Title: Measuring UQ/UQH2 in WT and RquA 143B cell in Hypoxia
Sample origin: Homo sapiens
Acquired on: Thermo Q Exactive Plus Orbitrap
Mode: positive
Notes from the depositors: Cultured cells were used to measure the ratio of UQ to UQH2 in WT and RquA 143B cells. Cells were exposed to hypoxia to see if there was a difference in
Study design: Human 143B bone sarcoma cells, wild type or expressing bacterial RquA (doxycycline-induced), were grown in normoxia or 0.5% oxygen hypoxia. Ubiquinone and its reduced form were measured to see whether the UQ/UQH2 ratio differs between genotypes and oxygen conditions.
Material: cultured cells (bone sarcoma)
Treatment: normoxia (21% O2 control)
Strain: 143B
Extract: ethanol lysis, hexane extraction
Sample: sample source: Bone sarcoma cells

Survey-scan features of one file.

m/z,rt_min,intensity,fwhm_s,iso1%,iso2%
855.473,9.86,4.5e4,2,-,-
836.503,9.86,1.0e5,3,-,-
777.640,9.86,8.9e4,5,-,-
879.511,9.86,5.8e4,2,-,-
793.064,9.86,7.4e4,7,-,-
894.686,9.86,4.0e4,1,-,-
877.508,9.86,7.7e4,4,-,-
844.511,9.86,5.3e4,1,-,-
813.061,9.87,5.5e4,3,-,-
885.540,9.87,5.8e4,3,-,-
863.658,9.87,4.4e4,2,-,-
833.591,9.87,6.5e4,7,-,-
734.469,9.87,1.3e5,1,-,-
848.664,9.87,1.0e5,3,-,-
807.582,9.87,8.6e4,1,-,-
837.494,9.88,5.8e4,1,-,-
752.055,9.88,4.1e4,1,-,-
814.080,9.88,5.3e4,2,-,-
804.553,9.88,1.0e5,1,-,-
826.663,9.88,9.6e4,1,-,-
754.031,9.88,5.1e4,2,-,-
769.051,9.88,4.7e4,2,-,-
847.521,9.88,4.0e4,1,-,-
886.527,9.88,7.3e4,7,-,-
826.464,9.88,5.1e4,1,-,-
806.067,9.88,4.1e4,2,-,-
844.667,9.89,7.3e4,1,-,-
735.470,9.89,5.8e4,2,-,-
846.656,9.89,4.8e4,2,-,-
796.062,9.89,3.9e4,2,-,-
744.490,9.89,5.0e4,1,-,-
826.677,9.89,1.0e5,1,-,-
845.520,9.89,5.6e4,2,-,-
860.645,9.89,4.7e4,1,-,-
746.367,9.89,4.1e4,1,-,-
762.040,9.90,5.6e4,6,-,-
878.511,9.90,6.1e4,4,-,-
728.541,9.90,6.0e4,1,-,-
855.482,9.90,4.8e4,2,-,-
847.515,9.90,4.9e4,2,-,-
